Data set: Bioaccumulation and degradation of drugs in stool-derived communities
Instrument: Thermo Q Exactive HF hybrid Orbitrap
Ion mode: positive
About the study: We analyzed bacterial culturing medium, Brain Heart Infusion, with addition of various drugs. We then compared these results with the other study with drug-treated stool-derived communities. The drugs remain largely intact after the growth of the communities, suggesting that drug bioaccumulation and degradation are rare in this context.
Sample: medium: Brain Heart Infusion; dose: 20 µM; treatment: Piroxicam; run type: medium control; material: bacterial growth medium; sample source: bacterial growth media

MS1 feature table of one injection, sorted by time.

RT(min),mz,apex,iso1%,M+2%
0.91,261.1270,3.9e6,-,-
0.91,243.1486,3.6e6,-,-
0.91,114.0552,3.5e6,-,-
0.91,238.1187,8.9e5,-,-
0.91,154.1591,5.9e5,-,-
0.91,469.2776,5.1e5,36,-
0.91,333.9307,3.7e5,-,-
0.91,160.9645,3.5e5,-,-
0.91,305.1610,3.4e5,-,-
0.92,338.0799,2.9e6,15,-
0.92,249.1346,8.9e5,-,-
0.92,215.0698,8.9e5,-,-
0.92,379.1064,8.3e5,-,-
0.92,274.1186,6.7e5,-,-
0.92,539.1798,4.5e5,-,-
0.92,153.0634,3.4e5,-,-
0.92,249.1446,3.2e5,-,-
0.93,282.1198,1.8e6,-,-
0.93,210.1144,1.5e6,-,-
0.93,201.9910,1.3e6,-,-
0.93,105.0702,8.1e5,-,-
0.93,193.0878,4.9e5,-,-
0.93,266.0516,4.5e5,-,-
0.94,88.1125,4.7e6,-,-
0.94,238.1339,1.9e6,-,-
0.94,209.1649,1.4e6,15,-
0.94,163.0866,9.5e5,-,-
0.94,199.0870,6.1e5,-,-
0.94,538.1961,5.7e5,-,-
0.94,223.1805,5.1e5,-,-
0.94,209.1181,3.6e5,-,-
0.94,216.0769,3.6e5,-,-
0.94,389.1006,3.4e5,-,-
0.94,155.1179,3.4e5,-,-
0.94,214.0738,3.3e5,-,-
0.94,204.0868,3.7e6,9,-
0.94,216.0857,1.3e6,-,-
0.94,192.0878,6.7e5,-,-
0.95,116.0708,3.3e6,7,-
0.95,294.1184,3.0e6,-,-
0.95,342.0749,7.8e5,-,-
0.95,337.0959,5.2e5,-,-
0.95,487.2587,4.6e5,-,-
0.95,331.9151,3.4e5,-,-
0.95,196.0970,3.4e5,-,-
0.95,383.1015,3.4e5,-,-
0.96,197.1286,2.8e6,14,-
0.96,226.0686,1.8e6,-,-
0.96,158.1176,1.1e6,-,-
0.96,202.1075,9.0e5,-,-
0.96,175.1230,5.2e5,-,-
0.96,187.0794,5.1e5,-,-
0.96,516.1639,4.7e5,-,-
0.96,95.0607,2.3e6,-,-
0.96,285.0170,7.1e5,-,-
0.96,258.0740,6.3e5,-,-
0.96,168.0656,5.9e5,-,-
0.96,164.0706,5.0e5,-,-
0.97,204.1231,4.6e6,9,-
0.97,182.0813,2.8e6,-,-
0.97,129.0660,8.8e5,-,-
0.97,493.1480,5.9e5,-,-
0.97,283.1089,5.3e5,-,-
0.97,483.2429,5.1e5,-,-
0.97,262.1302,4.9e5,-,-
0.97,295.1217,4.1e5,-,-
0.98,315.0637,1.2e6,-,-
0.98,505.2750,9.1e5,-,-
0.98,515.1803,7.7e5,28,-
0.98,162.0762,4.3e5,-,-
0.98,265.0007,6.5e5,-,-
0.98,223.1441,6.3e5,-,-
0.98,485.2767,5.2e5,-,-
0.98,306.0271,3.4e5,-,-
0.99,190.1074,3.1e6,10,-
0.99,483.2933,5.9e5,-,-
0.99,537.2121,3.5e5,-,-
0.99,313.1761,3.4e5,-,-
1.00,85.0401,1.2e6,-,-
1.00,151.0424,6.7e5,-,-
1.00,356.0542,3.6e5,-,-
1.00,169.0795,2.4e6,-,-
1.00,154.9903,1.9e6,-,-
1.00,280.1060,1.9e6,-,-
1.00,287.2079,1.7e6,-,-
1.00,300.1920,1.4e6,-,-
1.00,157.0973,1.2e6,-,-
1.00,205.0643,1.1e6,-,-
1.00,414.0960,1.1e6,-,-
1.00,456.3183,1.0e6,-,-
1.00,291.9938,8.9e5,-,-
1.00,269.1497,8.5e5,-,-
1.00,249.1235,8.0e5,-,-
1.00,144.1020,8.0e5,-,-
1.00,60.5369,7.8e5,-,-
1.00,413.1119,6.9e5,-,-
1.00,371.0539,6.3e5,-,-
1.00,133.0319,6.1e5,-,-
1.00,233.0592,5.8e5,-,-
1.00,60.5378,5.7e5,-,-
